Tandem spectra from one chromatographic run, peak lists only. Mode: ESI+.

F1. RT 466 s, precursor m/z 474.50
(341.017, 5) | (429.093, 3) | (445.118, 5) | (446.122, 3) | (451.209, 3) | (453.210, 100) |
(454.215, 25) | (455.242, 35) | (456.239, 9) | (459.294, 4) | (467.188, 8) | (472.273, 9)

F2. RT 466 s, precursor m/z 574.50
(543.302, 50) | (551.207, 42) | (553.225, 19) | (555.286, 22) | (557.260, 66) | (558.261, 37) |
(559.779, 17) | (560.328, 100) | (561.331, 38) | (564.345, 18) | (565.288, 37) | (570.366, 27) |
(571.266, 43) | (572.275, 17)

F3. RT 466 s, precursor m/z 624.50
(120.080, 16) | (403.161, 18) | (431.158, 19) | (445.251, 47) | (544.240, 19) | (574.294, 49) |
(575.298, 16) | (603.793, 61) | (604.294, 100) | (604.798, 37) | (614.785, 69) | (615.284, 78) |
(615.791, 17) | (622.771, 41)

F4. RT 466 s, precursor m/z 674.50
(274.103, 13) | (428.143, 18) | (445.251, 47) | (446.153, 24) | (574.294, 48) | (575.294, 15) |
(593.221, 15) | (645.332, 100) | (646.334, 38) | (647.328, 13) | (666.390, 13) | (666.812, 14) |
(667.412, 12) | (671.334, 13)

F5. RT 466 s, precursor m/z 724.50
(685.424, 45) | (686.428, 20) | (701.289, 20) | (705.786, 64) | (706.284, 63) | (706.783, 26) |
(707.405, 100) | (708.409, 55) | (709.415, 36) | (710.401, 25) | (711.408, 20) | (713.771, 46) |
(714.275, 39) | (717.276, 24)

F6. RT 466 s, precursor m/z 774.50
(445.252, 12) | (460.169, 5) | (574.297, 12) | (645.332, 20) | (646.339, 8) | (758.417, 18) |
(759.422, 7) | (759.851, 6) | (760.348, 6) | (768.850, 51) | (769.351, 78) | (769.856, 100) |
(770.353, 25) | (770.856, 5)

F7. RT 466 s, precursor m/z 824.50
(801.819, 39) | (806.812, 97) | (807.308, 100) | (807.804, 60) | (808.308, 32) | (808.487, 41) |
(809.502, 28) | (809.809, 63) | (810.312, 58) | (810.811, 29) | (817.799, 60) | (818.298, 48) |
(818.482, 46) | (821.307, 24)

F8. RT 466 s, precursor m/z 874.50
(274.093, 17) | (768.850, 18) | (838.514, 51) | (839.508, 22) | (850.479, 18) | (852.502, 18) |
(854.495, 43) | (855.503, 37) | (860.482, 100) | (861.489, 54) | (862.512, 17) | (864.473, 59) |
(865.472, 19) | (867.488, 20)

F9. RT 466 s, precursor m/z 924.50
(768.853, 19) | (769.844, 22) | (798.822, 20) | (904.470, 20) | (905.490, 100) | (906.470, 64) |
(907.469, 20) | (908.479, 57) | (909.471, 40) | (910.446, 20) | (913.454, 26) | (915.509, 18) |
(919.565, 27) | (921.510, 18)

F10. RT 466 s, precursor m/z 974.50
(768.848, 49) | (949.579, 46) | (950.571, 43) | (953.518, 85) | (953.849, 100) | (954.184, 96) |
(954.515, 66) | (961.514, 57) | (967.184, 49) | (967.512, 66) | (968.188, 40) | (968.507, 42) |
(971.556, 70) | (972.553, 54)

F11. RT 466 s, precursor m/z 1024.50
(1003.524, 4) | (1005.540, 4) | (1006.544, 3) | (1020.514, 100) | (1021.516, 62) | (1022.517, 18)

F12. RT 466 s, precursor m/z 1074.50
(740.295, 13) | (869.334, 15) | (1050.596, 8) | (1056.618, 7) | (1057.590, 13) | (1058.468, 100) |
(1059.472, 65) | (1059.588, 7) | (1060.476, 27) | (1060.628, 22) | (1061.432, 9) | (1061.664, 10) |
(1064.493, 14) | (1072.602, 15)

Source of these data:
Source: Homo sapiens
Acquired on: TripleTOF 5600+
Clinical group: NASH without carcinoma
Material: serum
Method: SWATH positive mode
Project: Metabolomics and Lipidomics Screening Reveal Reprogrammed Signaling Pathways toward Cancer Development in Non-Alcoholic Steatohepatitis
